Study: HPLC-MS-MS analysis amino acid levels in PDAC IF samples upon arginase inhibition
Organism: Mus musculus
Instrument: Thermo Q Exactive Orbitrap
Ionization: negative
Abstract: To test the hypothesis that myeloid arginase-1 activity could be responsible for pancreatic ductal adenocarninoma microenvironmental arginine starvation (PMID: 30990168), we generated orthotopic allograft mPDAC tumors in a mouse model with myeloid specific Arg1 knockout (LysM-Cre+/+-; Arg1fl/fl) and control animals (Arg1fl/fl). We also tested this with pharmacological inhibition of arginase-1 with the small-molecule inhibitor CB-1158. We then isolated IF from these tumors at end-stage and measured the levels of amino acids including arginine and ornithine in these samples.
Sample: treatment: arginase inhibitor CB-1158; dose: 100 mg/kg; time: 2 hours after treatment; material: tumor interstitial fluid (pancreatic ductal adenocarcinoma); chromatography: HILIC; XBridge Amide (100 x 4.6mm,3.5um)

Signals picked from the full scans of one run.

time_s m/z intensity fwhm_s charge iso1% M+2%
642 90.0278 9.9e5 9 - - -
646 88.0406 1.6e6 9 - - -
649 88.0407 1.7e6 32 - - -
651 89.0247 2.7e7 8 - - -
654 96.9696 2.0e6 17 - - -
660 88.0407 1.8e6 12 - - -
663 98.9718 1.0e6 34 - - -
664 61.9883 2.1e6 11 - - -
666 96.9696 2.3e6 15 - - -
669 89.0247 3.0e7 21 1 3 -
671 65.0145 8.5e5 12 - - -
675 89.0247 3.0e7 8 - - -
680 155.0018 2.2e6 105 - - -
680 96.9696 1.7e6 24 - - -
681 130.0874 2.9e6 76 - - -
683 141.0169 1.2e7 23 - - -
683 156.9909 4.3e6 24 1 0 -
683 88.0407 1.7e6 11 1 3 -
684 60.0171 2.2e6 9 1 2 -
686 89.0247 3.0e7 10 - - -
688 60.0171 2.4e6 6 1 1 -
688 61.9883 2.3e6 20 - - -
692 89.0247 2.9e7 7 1 0 -
695 60.0171 2.7e6 13 - - -
695 116.0717 2.1e6 69 - - -
695 61.0180 1.8e6 62 - - -
695 88.0407 1.6e6 8 1 3 -
696 128.0354 1.3e6 67 - - -
696 90.0278 9.8e5 12 - - -
698 133.0143 5.1e6 21 - - -
698 137.0903 2.1e6 31 - - -
699 138.0934 5.9e7 13 1 0 -
699 131.0827 5.4e6 30 1 4 -
699 88.0407 1.7e6 13 1 3 -
699 114.0560 9.5e5 34 - - -
699 65.0145 9.2e5 23 - - -
701 145.0982 1.3e6 4 - - -
704 89.0246 3.0e7 10 - - -
707 89.0247 2.9e7 12 - - -
708 61.9882 2.0e6 16 - - -
710 60.0171 2.6e6 31 - - -
713 89.0247 2.5e7 10 - - -
717 145.0983 1.2e7 28 1 5 -
718 153.1125 3.5e6 27 - - -
718 183.1127 2.6e6 30 - - -
718 88.0407 1.6e6 13 1 3 -
727 88.0407 1.5e6 6 - - -
727 90.0278 9.9e5 32 - - -
730 141.0170 7.8e6 21 - - -
733 65.0145 8.0e5 23 - - -
735 156.9909 3.9e6 45 - - -
735 88.0407 1.5e6 17 - - -
735 114.0561 8.4e5 98 - - -
742 60.0171 2.2e6 17 1 2 -
744 89.0247 2.9e7 24 - - -
747 60.0171 2.2e6 6 1 1 -
747 155.0018 2.1e6 45 - - -
756 133.0143 2.0e6 73 - - -
758 60.0171 2.1e6 12 - - -
759 89.0248 2.6e7 6 - - -
762 155.0018 2.3e6 11 - - -
762 96.9696 1.7e6 63 - - -
764 61.0181 1.7e6 6 - - -
767 96.9696 1.6e6 34 - - -
768 61.9883 2.6e6 30 - - -
768 60.0171 2.3e6 17 1 2 -
768 116.0717 1.8e6 34 - - -
774 89.0247 2.7e7 11 - - -
776 88.0407 1.5e6 26 - - -
786 128.0354 1.2e6 73 - - -
790 89.0247 3.0e7 23 - - -
790 60.0171 2.1e6 9 - - -
791 88.0407 1.4e6 8 1 8 -
799 90.0278 9.8e5 15 - - -
803 61.9883 2.9e6 18 - - -
805 130.0874 2.6e6 52 - - -
805 116.0717 1.7e6 18 - - -
805 96.9696 1.6e6 9 - - -
808 61.9883 3.2e6 40 - - -
811 89.0247 3.1e7 6 - - -
811 60.0171 2.3e6 8 - - -
811 138.0935 1.7e6 45 - - -
817 60.0171 2.4e6 18 1 1 -
817 88.0407 1.2e6 17 - - -
820 65.0145 1.0e6 112 - - -
822 116.0717 1.6e6 37 - - -
826 89.0247 3.2e7 17 1 3 -
826 165.0194 1.4e6 58 - - -
831 88.0407 1.1e6 12 1 4 -
832 89.0247 3.5e7 11 - - -
840 60.0171 2.0e6 6 - - -
845 90.0278 1.2e6 25 - - -
845 88.0407 1.0e6 6 1 13 -
846 60.0171 2.2e6 21 1 1 -
851 89.0247 3.3e7 8 1 0 -
854 130.0874 2.4e6 15 - - -
862 124.0074 2.4e6 5 - - -
868 165.0194 1.7e6 49 - - -
868 121.0295 8.1e5 9 - - -
870 89.0247 3.6e7 8 - - -
871 60.0171 2.2e6 15 - - -
877 96.9696 2.1e6 92 - - -
880 89.0247 3.8e7 21 1 3 -
880 61.9883 2.8e6 9 - - -
882 60.0171 2.2e6 12 - - -
883 87.0091 8.1e5 12 - - -
885 60.0171 2.4e6 6 - - -
885 121.0295 7.8e5 17 - - -
889 130.0874 2.2e6 24 - - -
889 90.0278 1.2e6 15 - - -
